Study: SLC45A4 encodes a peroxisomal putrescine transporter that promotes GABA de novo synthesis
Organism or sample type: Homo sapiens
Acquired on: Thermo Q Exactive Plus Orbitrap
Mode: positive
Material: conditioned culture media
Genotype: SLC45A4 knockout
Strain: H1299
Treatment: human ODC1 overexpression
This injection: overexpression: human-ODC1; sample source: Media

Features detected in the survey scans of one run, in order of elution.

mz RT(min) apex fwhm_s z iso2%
297.218 9.57 1.3e5 85 - -
419.316 9.57 9.5e4 39 - -
196.097 9.57 7.4e4 61 - -
185.081 9.57 5.3e4 28 - -
154.123 9.57 4.7e4 24 - -
371.316 9.58 1.2e5 78 - -
382.838 9.58 1.2e5 8 - -
250.058 9.58 9.0e4 16 - -
237.159 9.58 8.1e4 11 - -
155.118 9.58 5.8e4 472 - -
400.254 9.58 4.5e4 9 - -
228.123 9.58 4.5e4 27 - -
168.066 9.58 4.5e4 26 - -
140.046 9.58 1.1e5 25 - -
158.056 9.58 6.4e4 34 - -
210.113 9.58 5.8e4 50 - -
157.050 9.58 5.6e4 120 - -
101.060 9.58 5.2e4 228 - -
244.227 9.58 4.9e4 42 - -
198.186 9.58 4.9e4 94 - -
361.185 9.59 1.3e5 90 - -
259.154 9.59 9.9e4 79 - -
132.077 9.59 7.3e4 52 - -
442.147 9.59 7.0e4 7 - -
206.103 9.59 5.7e4 38 - -
158.118 9.59 5.4e4 216 - -
404.250 9.59 4.8e4 24 - -
183.113 9.59 4.6e4 30 - -
117.103 9.59 2.2e5 240 - -
315.123 9.59 1.6e5 78 - -
278.862 9.59 1.1e5 9 - -
226.144 9.59 7.3e4 242 - -
194.154 9.59 6.6e4 200 - -
323.197 9.59 4.5e4 26 - -
278.212 9.60 5.7e4 88 - -
203.092 9.60 5.5e4 26 - -
112.076 9.60 5.3e4 21 - -
407.284 9.60 4.9e4 11 - -
198.062 9.60 4.6e4 12 - -
272.259 9.60 4.4e4 17 - -
264.145 9.61 5.0e4 102 - -
326.196 9.61 4.7e4 20 - -
406.280 9.62 2.2e5 38 - -
276.119 9.62 1.4e5 7 - -
388.342 9.62 9.7e4 52 - -
280.175 9.62 4.7e4 21 - -
249.073 9.62 1.4e5 20 - -
181.134 9.62 5.7e4 80 - -
85.040 9.62 5.1e4 89 - -
650.396 9.62 4.8e4 3 - -
206.139 9.63 1.3e5 562 - -
222.062 9.63 1.2e5 24 - -
164.921 9.63 2.2e5 17 - -
203.068 9.63 2.2e5 75 - -
162.076 9.63 1.1e5 50 - -
302.269 9.63 5.2e4 21 - -
384.795 9.63 4.8e4 6 - -
584.357 9.63 4.7e4 19 - -
197.128 9.63 4.5e4 55 - -
164.079 9.64 6.5e4 80 - -
194.147 9.64 6.5e4 639 - -
167.107 9.64 5.0e4 49 - -
148.080 9.65 5.4e4 14 - -
287.110 9.65 4.9e4 7 - -
182.082 9.65 4.5e4 10 - -
392.265 9.66 8.7e4 29 - -
284.870 9.66 7.8e4 27 - -
123.085 9.66 4.8e4 44 - -
264.846 9.66 1.1e5 14 - -
206.067 9.66 7.2e4 569 - -
151.087 9.66 4.9e4 27 - -
164.092 9.67 5.1e4 61 - -
201.037 9.68 5.8e4 11 - -
131.082 9.68 4.5e4 39 - -
388.212 9.70 5.6e4 33 - -
227.176 9.70 5.0e4 82 - -
182.068 9.71 1.3e5 515 - -
139.062 9.71 9.2e4 541 - -
259.115 9.71 4.8e4 18 - -
274.960 9.71 5.1e4 19 - -
183.077 9.72 4.9e4 40 - -
250.025 9.72 7.3e4 208 - -
287.100 9.72 4.8e4 81 - -
159.113 9.72 4.5e4 6 - -
184.133 9.73 5.9e4 165 - -
350.327 9.73 4.7e4 26 - -
195.149 9.73 4.5e4 12 - -
182.082 9.73 4.4e4 3 - -
232.047 9.74 4.4e4 10 - -
385.210 9.74 4.5e4 25 - -
203.151 9.77 8.1e4 24 - -
209.139 9.77 5.5e4 378 - -
113.054 9.77 4.7e4 50 - -
151.087 9.78 4.5e4 8 - -
259.105 9.78 4.5e4 31 - -
160.062 9.80 6.3e4 211 - -
230.079 9.84 2.6e5 587 - -
650.397 9.84 4.6e4 10 - -
252.189 9.85 6.0e4 538 - -
261.110 9.87 2.7e5 349 - -
365.136 9.87 2.6e5 344 - -
337.105 9.87 2.6e5 341 - -
264.061 9.87 9.1e4 217 - -
271.079 9.87 5.3e4 53 - -
564.360 9.87 4.8e4 33 - -
540.331 9.87 4.4e4 9 - -
172.058 9.90 6.8e4 357 - -
628.383 9.91 4.9e4 9 - -
233.079 9.93 1.1e5 352 - -
203.934 9.93 1.0e5 65 - -
338.108 9.93 6.2e4 166 - -
299.110 9.94 1.7e5 212 - -
366.140 9.96 6.2e4 210 - -
119.086 9.96 5.7e4 193 - -
232.023 9.97 6.8e4 70 - -
186.953 9.97 5.2e4 64 - -
239.089 10.02 9.9e4 535 - -
157.080 10.03 4.8e4 41 - -
284.996 10.04 6.0e4 26 - -
162.907 10.08 3.0e5 67 - -
263.013 10.08 1.9e5 33 - -
243.027 10.12 6.0e4 32 - -
242.035 10.13 4.7e4 13 - -
195.155 10.17 1.1e5 26 - -
247.034 10.28 8.7e4 80 - -
540.331 10.35 5.0e4 29 - -
230.989 10.39 1.1e5 63 - -
628.383 10.39 4.7e4 13 - -
173.079 10.40 2.2e5 196 - -
215.125 10.41 8.9e4 195 - -
224.165 10.41 5.4e4 14 - -
253.045 10.41 5.5e4 71 - -
197.968 10.42 5.0e4 37 - -
244.094 10.42 1.8e5 214 - -
262.113 10.42 4.5e4 49 - -
259.105 10.45 4.5e4 37 - -
269.016 10.45 1.3e5 65 - -
254.005 10.46 1.7e5 64 - -
134.967 10.48 1.1e5 238 - -
232.047 10.53 4.5e4 46 - -
249.050 10.53 1.5e5 81 - -
133.097 10.53 7.5e4 69 - -
296.101 10.54 5.5e4 205 - -
584.357 10.62 4.8e4 43 - -
199.999 10.67 4.6e4 28 - -
226.165 10.70 4.8e4 7 - -
394.353 10.70 4.5e4 9 - -
401.208 10.71 1.5e5 186 - -
370.244 10.71 4.6e4 49 - -
385.210 10.71 4.5e4 10 - -
380.255 10.73 4.5e4 7 - -
139.087 10.74 5.0e4 46 - -
395.239 10.75 4.8e4 13 - -
301.089 10.75 5.7e4 19 - -
584.357 10.75 5.0e4 44 - -
185.111 10.75 4.8e4 5 - -
130.159 10.76 1.3e5 397 - -
399.178 10.76 7.5e4 102 - -
259.116 10.76 6.5e4 44 - -
183.143 10.76 1.6e5 27 - -
343.039 10.76 1.0e5 24 - -
219.095 10.76 6.7e4 29 - -
174.149 10.76 5.5e4 220 - -
157.170 10.76 5.5e4 53 - -
438.379 10.76 4.5e4 55 - -
197.101 10.77 1.2e5 28 - -
181.218 10.77 9.4e4 3 - -
287.100 10.77 4.6e4 6 - -
724.469 10.77 4.5e4 3 - -
164.113 10.78 1.2e5 25 - -
115.123 10.78 4.9e4 102 - -
540.330 10.78 5.0e4 7 - -
157.080 10.78 4.5e4 16 - -
176.122 10.79 2.6e5 25 - -
205.033 10.79 4.8e4 95 - -
133.099 10.80 1.6e5 6 - -
182.146 10.80 6.3e4 24 - -
383.253 10.80 6.0e4 13 - -
293.116 10.80 5.1e4 20 - -
278.212 10.80 4.5e4 2 - -
225.103 10.81 2.4e5 28 - -
146.165 10.81 2.0e5 40 - -
219.110 10.81 1.4e5 67 - -
350.327 10.81 4.7e4 82 - -
152.203 10.82 5.8e4 38 - -
133.099 10.83 2.0e5 2 - -
420.280 10.83 9.3e4 107 - -
176.117 10.83 6.3e4 26 - -
252.171 10.83 5.9e4 103 - -
202.118 10.83 5.7e4 22 - -
133.112 10.83 5.2e4 22 - -
361.271 10.83 8.1e4 18 - -
205.143 10.84 5.1e4 18 - -
134.111 10.84 2.6e5 32 - -
224.149 10.84 4.5e4 11 - -
133.099 10.85 1.8e5 2 - -
131.111 10.86 1.1e5 30 - -
128.082 10.86 4.5e4 18 - -
157.084 10.87 4.6e4 71 - -
157.080 10.87 4.6e4 4 - -
151.087 10.87 4.5e4 3 - -
303.046 10.88 2.0e5 25 - -
129.114 10.88 8.2e4 31 - -
429.275 10.88 4.5e4 4 - -
150.125 10.88 1.8e5 32 - -
335.182 10.88 7.8e4 186 - -
301.098 10.88 7.6e4 33 - -
89.090 10.88 7.0e4 39 - -
370.244 10.88 4.9e4 15 - -
296.170 10.88 4.7e4 9 - -
179.124 10.89 2.0e5 35 - -
133.099 10.91 2.0e5 3 - -
146.092 10.91 8.1e4 42 - -
628.383 10.91 4.9e4 6 - -
136.112 10.92 9.3e4 33 - -
241.148 10.93 4.7e4 15 - -
153.125 10.96 1.8e5 32 - -
131.101 10.96 4.9e4 22 - -
438.379 10.96 4.4e4 21 - -
180.108 10.96 1.1e5 33 - -
177.108 10.96 6.3e4 29 - -
650.396 10.96 5.4e4 53 - -
112.087 10.97 1.1e5 34 - -
213.160 10.97 4.6e4 50 - -
240.131 10.97 4.5e4 3 - -
133.099 11.01 1.9e5 11 - -
245.099 11.01 4.6e4 7 - -
309.218 11.01 4.5e4 17 - -
430.265 11.02 6.1e4 175 - -
198.185 11.02 4.6e4 25 - -
153.077 11.07 4.5e4 12 - -
302.196 11.11 4.6e4 33 - -
503.330 11.11 4.5e4 6 - -
181.062 11.11 5.2e4 10 - -
205.143 11.13 4.5e4 19 - -
213.160 11.15 4.7e4 65 - -
99.045 11.20 4.8e4 26 - -
121.088 11.22 3.0e5 35 - -
138.129 11.23 1.8e5 36 - -
121.125 11.23 1.7e5 34 - -
121.102 11.24 8.2e4 36 - -
120.104 11.24 7.4e4 38 - -
650.396 11.24 4.7e4 12 - -
140.141 11.26 7.0e4 35 - -
154.123 11.31 4.5e4 6 - -
309.218 11.34 4.8e4 111 - -
91.114 11.36 4.5e4 36 - -
76.104 11.40 6.1e4 43 - -
278.212 11.44 4.5e4 85 - -
185.165 11.48 5.1e4 214 - -
169.095 11.51 5.6e4 28 - -
148.116 11.53 9.8e4 26 - -
191.077 11.53 6.8e4 27 - -
102.092 11.56 2.3e5 111 - -
84.081 11.57 3.0e5 51 - -
650.396 11.62 4.9e4 30 - -
99.092 11.64 8.0e4 47 - -
198.113 11.66 4.5e4 46 - -
287.100 11.72 4.9e4 95 - -
153.077 11.77 4.5e4 16 - -
241.148 11.83 4.5e4 45 - -
245.099 11.84 4.6e4 46 - -
157.050 12.08 4.8e4 51 - -
207.018 12.12 8.3e4 69 - -
216.980 12.12 4.5e4 25 - -
438.380 12.15 5.1e4 25 - -
163.983 12.15 4.6e4 51 - -
198.186 12.20 4.6e4 45 - -
503.330 12.27 4.7e4 3 - -
197.968 12.27 5.4e4 122 - -
182.978 12.34 2.0e5 279 - -
253.045 12.37 5.5e4 137 - -
540.331 12.40 4.5e4 13 - -
650.396 12.48 4.9e4 50 - -
371.252 12.48 4.5e4 3 - -
606.370 12.50 6.1e4 147 - -
628.383 12.51 5.2e4 22 - -
540.331 12.52 5.6e4 10 - -
237.134 12.52 4.5e4 9 - -
503.331 12.52 4.5e4 30 - -
337.899 12.53 6.9e4 41 - -
451.289 12.53 5.0e4 32 - -
196.098 12.53 4.8e4 57 - -
241.148 12.56 4.8e4 38 - -
584.357 12.57 5.5e4 39 - -
105.043 12.67 7.0e4 366 - -
85.040 12.67 4.6e4 37 - -
205.033 12.67 4.8e4 53 - -
433.284 12.67 4.5e4 29 - -
584.357 12.68 5.3e4 4 - -
198.113 12.68 4.7e4 28 - -
540.331 12.68 4.7e4 4 - -
177.039 12.71 5.9e4 169 - -
429.275 12.71 5.6e4 22 - -
176.140 12.72 2.9e5 165 - -
233.100 12.73 8.0e4 195 - -
248.170 12.80 5.4e4 48 - -
115.123 12.83 5.5e4 115 - -
206.078 12.83 5.0e4 38 - -
400.254 12.83 4.7e4 4 - -
241.050 12.84 1.0e5 47 - -
111.017 12.84 4.9e4 38 - -
252.171 12.88 6.0e4 66 - -
176.997 12.88 5.5e4 52 - -
93.022 12.88 5.2e4 36 - -
157.975 12.89 5.3e4 82 - -
182.032 12.90 5.0e4 42 - -
200.023 12.91 1.3e5 45 - -
222.149 12.91 4.6e4 140 - -
152.203 12.91 9.5e4 31 - -
150.113 12.91 4.9e4 71 - -
503.331 12.91 4.7e4 2 - -
262.982 12.94 6.7e4 51 - -
280.954 12.95 7.4e4 50 - -
167.049 12.95 6.7e4 41 - -
371.252 12.95 4.7e4 7 - -
239.978 12.95 4.5e4 12 - -
222.005 12.97 1.0e5 51 - -
186.996 12.97 6.7e4 52 - -
393.298 12.98 6.3e4 233 - -
157.170 12.99 5.5e4 63 - -
134.118 12.99 5.2e4 106 - -
206.028 13.00 4.7e4 23 - -
184.046 13.00 5.1e4 30 - -
247.004 13.01 6.1e4 33 - -
429.275 13.02 4.9e4 7 - -
87.067 13.03 6.6e4 59 - -
166.052 13.04 5.1e4 33 - -
199.999 13.06 7.9e4 38 - -
244.166 13.06 5.3e4 37 - -
584.357 13.08 4.9e4 8 - -
142.087 13.10 4.5e4 11 - -
200.989 13.11 6.6e4 16 - -
139.087 13.11 5.2e4 12 - -
187.058 13.12 2.0e5 298 - -
298.150 13.12 5.6e4 86 - -
159.113 13.12 5.5e4 215 - -
76.076 13.12 4.9e4 42 - -
206.103 13.12 4.8e4 17 - -
89.055 13.16 6.4e4 142 - -
201.037 13.16 4.5e4 9 - -
143.082 13.16 4.6e4 72 - -
158.067 13.17 5.7e4 123 - -
250.025 13.17 5.5e4 109 - -
243.065 13.17 4.7e4 50 - -
131.082 13.18 5.2e4 87 - -
167.107 13.18 5.1e4 70 - -
157.050 13.18 4.5e4 9 - -
210.098 13.19 5.0e4 53 - -
120.102 13.19 4.9e4 57 - -
160.097 13.22 6.1e4 167 - -
84.056 13.23 7.2e4 544 - -
227.089 13.23 4.5e4 7 - -
130.050 13.23 6.8e4 73 - -
156.949 13.24 7.1e4 106 - -
259.115 13.25 5.3e4 145 - -
228.123 13.25 4.9e4 60 - -
240.131 13.26 6.7e4 150 - -
146.093 13.26 5.3e4 61 - -
414.270 13.26 4.9e4 24 - -
262.165 13.26 4.7e4 50 - -
257.933 13.26 1.0e5 16 - -
153.103 13.26 4.8e4 61 - -
119.086 13.28 5.8e4 177 - -
148.061 13.28 4.7e4 15 - -
222.062 13.29 9.8e4 52 - -
227.176 13.29 5.1e4 85 - -
262.907 13.29 4.8e4 9 - -
175.108 13.29 6.0e4 97 - -
262.888 13.29 5.5e4 8 - -
302.197 13.30 5.0e4 131 - -
204.123 13.30 4.5e4 38 - -
179.118 13.30 5.1e4 127 - -
145.061 13.30 4.6e4 5 - -
392.265 13.31 7.1e4 84 - -
120.066 13.32 6.0e4 109 - -
153.077 13.33 4.6e4 41 - -
564.360 13.33 5.2e4 210 - -
227.089 13.35 4.5e4 12 - -
250.058 13.36 5.0e4 41 - -
650.396 13.36 4.5e4 2 - -
167.118 13.36 5.8e4 545 - -
132.066 13.36 5.0e4 38 - -
150.076 13.36 4.7e4 75 - -
264.254 13.37 6.2e4 369 - -
209.139 13.37 5.0e4 145 - -
302.269 13.37 4.7e4 58 - -
178.073 13.38 4.6e4 64 - -
142.939 13.40 1.1e5 31 - -
503.330 13.41 5.4e4 33 - -
158.056 13.41 4.6e4 27 - -
227.212 13.42 4.5e4 26 - -
244.227 13.42 4.9e4 56 - -
167.049 13.42 4.6e4 5 - -
205.143 13.42 4.5e4 82 - -
113.054 13.43 4.5e4 48 - -
296.101 13.45 4.8e4 12 - -
174.149 13.49 6.1e4 170 - -
267.144 13.49 5.0e4 79 - -
328.212 13.49 4.5e4 45 - -
